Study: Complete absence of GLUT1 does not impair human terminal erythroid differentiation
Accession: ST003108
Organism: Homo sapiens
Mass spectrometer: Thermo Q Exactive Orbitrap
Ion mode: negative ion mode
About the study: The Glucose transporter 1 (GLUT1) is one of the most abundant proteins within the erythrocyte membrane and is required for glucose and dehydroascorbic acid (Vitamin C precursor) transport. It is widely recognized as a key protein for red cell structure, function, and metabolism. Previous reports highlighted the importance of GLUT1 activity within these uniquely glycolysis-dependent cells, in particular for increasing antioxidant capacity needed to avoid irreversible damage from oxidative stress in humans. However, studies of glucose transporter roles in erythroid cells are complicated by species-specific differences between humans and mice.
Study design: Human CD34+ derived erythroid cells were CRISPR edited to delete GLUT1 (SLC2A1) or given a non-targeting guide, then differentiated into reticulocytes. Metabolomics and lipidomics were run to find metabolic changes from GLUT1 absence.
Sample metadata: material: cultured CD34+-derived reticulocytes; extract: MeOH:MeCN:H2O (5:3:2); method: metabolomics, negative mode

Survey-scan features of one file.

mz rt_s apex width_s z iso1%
161.9342 224 4.0e4 4 - -
305.0323 224 2.6e4 2 - -
205.0529 224 2.6e4 3 - -
203.0736 224 1.5e4 5 - -
152.9850 224 6.8e4 2 - -
116.0338 224 5.6e4 4 - -
341.1086 224 5.4e4 3 - -
138.8886 224 5.4e4 4 - -
470.1512 224 4.9e4 2 - -
189.0578 224 4.7e4 4 - -
788.5459 224 4.2e4 3 - -
747.5656 224 3.5e4 4 - -
229.1076 224 3.1e4 4 - -
132.0288 224 2.4e4 6 - -
202.0461 224 2.4e4 2 - -
175.0600 224 2.4e4 7 - -
159.0399 224 2.1e4 2 - -
189.0758 224 2.1e4 2 - -
162.9125 224 2.0e4 4 - -
231.1232 224 1.9e4 2 - -
233.1541 224 1.8e4 11 - -
830.4936 224 1.7e4 2 - -
102.0180 224 1.7e4 7 - -
118.8981 224 1.5e4 3 - -
464.3140 224 1.5e4 2 - -
213.0761 224 1.4e4 6 - -
746.1371 224 1.1e4 2 - -
170.0447 224 6.0e4 2 - -
183.0440 224 5.9e4 7 - -
315.8934 224 4.8e4 4 - -
187.0601 224 4.7e4 4 - -
161.0263 224 4.6e4 2 - -
240.0580 224 4.5e4 10 - -
185.0597 224 4.2e4 6 - -
595.1208 224 4.0e4 7 1 33
224.0268 224 3.9e4 8 - -
231.0868 224 3.9e4 5 - -
379.0820 224 3.9e4 2 - -
173.0443 224 3.8e4 10 - -
175.0421 224 3.7e4 3 - -
98.0231 224 3.4e4 8 - -
185.0809 224 3.1e4 5 - -
759.5656 224 3.0e4 4 - -
179.0370 224 2.8e4 2 - -
868.4869 224 2.6e4 2 - -
169.0647 224 2.6e4 5 - -
243.1233 224 2.5e4 5 - -
159.0286 224 2.4e4 8 - -
199.0966 224 2.2e4 10 - -
130.0495 224 2.2e4 5 - -
858.5168 224 2.1e4 3 - -
177.0578 224 1.9e4 7 - -
119.0334 224 1.2e4 5 - -
131.0335 225 6.8e4 3 - -
115.0749 225 6.0e4 8 - -
129.0542 225 5.9e4 16 - -
201.1123 225 4.7e4 2 - -
104.9523 225 4.0e4 2 - -
297.0468 225 3.9e4 11 - -
241.0560 225 3.6e4 10 - -
142.0496 225 3.6e4 6 - -
171.0651 225 3.4e4 6 - -
225.0245 225 3.0e4 8 - -
74.9891 225 2.7e4 9 - -
201.9052 225 2.6e4 2 - -
128.9581 225 2.6e4 3 - -
163.0420 225 2.5e4 3 - -
151.0387 225 1.9e4 11 - -
156.0654 225 1.9e4 12 - -
87.0435 225 1.9e4 4 - -
99.0435 225 1.7e4 2 - -
848.4855 225 1.6e4 2 - -
110.0232 225 1.6e4 2 - -
111.0185 225 6.8e4 5 - -
125.8986 225 6.6e4 2 - -
88.0388 225 6.1e4 5 - -
115.0385 225 6.0e4 11 - -
121.9425 225 5.7e4 2 - -
199.1694 225 5.7e4 12 - -
142.9738 225 5.3e4 2 - -
165.0181 225 5.3e4 9 - -
130.0859 225 5.2e4 4 - -
92.9997 225 5.2e4 7 - -
161.0443 225 5.0e4 6 - -
176.8941 225 5.0e4 3 - -
144.9221 225 4.8e4 2 - -
743.1390 225 4.8e4 6 1 61
236.9707 225 4.4e4 2 - -
166.0392 225 4.2e4 10 - -
153.8673 225 4.0e4 2 - -
101.0228 225 3.5e4 10 - -
222.9759 225 3.5e4 2 - -
129.0178 225 3.1e4 8 - -
131.0699 225 3.1e4 10 - -
236.9917 225 2.6e4 2 - -
100.0024 225 2.6e4 3 - -
163.0600 225 2.6e4 5 - -
161.0344 225 2.4e4 5 - -
114.0545 225 2.3e4 4 - -
159.1013 225 2.3e4 4 - -
540.3305 225 2.2e4 2 - -
145.0856 225 2.2e4 4 - -
115.0022 225 2.0e4 5 - -
118.0283 225 2.0e4 7 - -
229.1439 225 1.8e4 4 - -
315.1812 225 1.7e4 4 - -
112.0025 225 1.4e4 5 - -
444.3328 225 1.3e4 2 - -
482.2540 226 6.5e4 3 2 52
157.0857 226 6.4e4 13 - -
594.1226 226 5.9e4 8 - -
242.1757 226 3.7e4 2 - -
261.0252 226 3.2e4 2 - -
185.1172 226 3.1e4 10 - -
190.0135 226 2.8e4 7 - -
314.0777 226 2.8e4 10 - -
127.8959 226 2.3e4 3 - -
95.0235 226 2.3e4 12 - -
122.0224 226 2.1e4 10 - -
243.1596 226 2.0e4 3 - -
103.0385 226 1.9e4 4 - -
272.8925 226 1.7e4 3 - -
291.9026 226 1.7e4 3 - -
416.8141 226 6.7e4 2 - -
242.9029 226 6.3e4 1 - -
199.8962 226 6.3e4 4 - -
100.9659 226 5.7e4 2 - -
85.0062 226 5.4e4 2 - -
131.0155 226 5.3e4 3 - -
301.9072 226 4.9e4 4 - -
436.8203 226 4.5e4 2 - -
204.9407 226 4.3e4 2 - -
380.8473 226 4.0e4 2 - -
179.9434 226 3.9e4 3 - -
241.9070 226 3.4e4 3 - -
144.9732 226 3.3e4 3 - -
306.0762 226 3.2e4 6 - -
438.8168 226 2.9e4 2 - -
101.0592 226 2.7e4 5 - -
119.9228 226 2.7e4 2 - -
203.9443 226 2.5e4 3 - -
224.9467 226 2.1e4 2 - -
283.9179 226 2.1e4 2 - -
199.1330 226 2.1e4 10 - -
74.0231 226 2.1e4 6 - -
294.8956 226 1.9e4 4 - -
163.0025 226 1.7e4 5 - -
105.0178 226 1.5e4 3 - -
164.0705 226 1.5e4 3 - -
160.0238 226 1.5e4 3 - -
132.9450 226 1.2e4 8 - -
131.0448 226 1.2e4 5 - -
264.9071 226 1.1e4 2 - -
376.8557 226 6.4e4 3 1 21
155.0004 226 5.6e4 6 - -
143.1064 226 5.3e4 12 - -
98.9543 226 5.2e4 3 - -
299.9113 226 4.7e4 4 - -
154.9174 226 4.6e4 2 - -
201.9484 226 4.4e4 4 - -
216.9087 226 4.2e4 2 - -
124.9668 226 4.1e4 4 - -
125.8986 226 4.1e4 3 - -
78.9640 226 3.1e4 4 - -
174.8860 226 3.1e4 9 - -
177.9477 226 2.8e4 4 - -
213.1488 226 2.7e4 10 - -
173.9564 226 2.6e4 11 - -
319.9178 226 2.2e4 3 - -
342.8852 226 2.1e4 2 - -
118.9680 226 2.1e4 4 - -
282.9184 226 2.1e4 2 - -
141.9812 226 2.0e4 6 - -
285.9135 226 1.6e4 2 - -
206.9363 226 1.6e4 2 - -
274.8886 226 1.6e4 3 - -
293.1757 226 1.5e4 5 - -
350.2098 226 1.5e4 3 - -
292.8996 227 5.5e4 3 - -
317.9219 227 5.2e4 4 - -
164.8880 227 4.0e4 2 - -
118.9405 227 3.3e4 3 - -
340.7957 227 3.1e4 5 - -
161.8883 227 2.8e4 2 - -
140.9820 227 2.8e4 9 - -
162.8871 227 2.7e4 2 - -
314.8936 227 2.7e4 4 - -
296.8826 227 2.7e4 3 - -
374.8594 227 2.6e4 3 - -
158.8892 227 2.5e4 2 - -
133.0128 227 2.5e4 7 - -
476.2077 227 2.4e4 2 - -
337.7961 227 2.3e4 3 - -
346.0556 227 2.2e4 9 - -
452.1738 227 2.2e4 3 - -
334.7972 227 2.1e4 3 - -
320.0621 227 2.1e4 5 - -
99.9699 227 2.0e4 4 - -
338.7949 227 2.0e4 6 - -
166.8900 227 1.9e4 2 - -
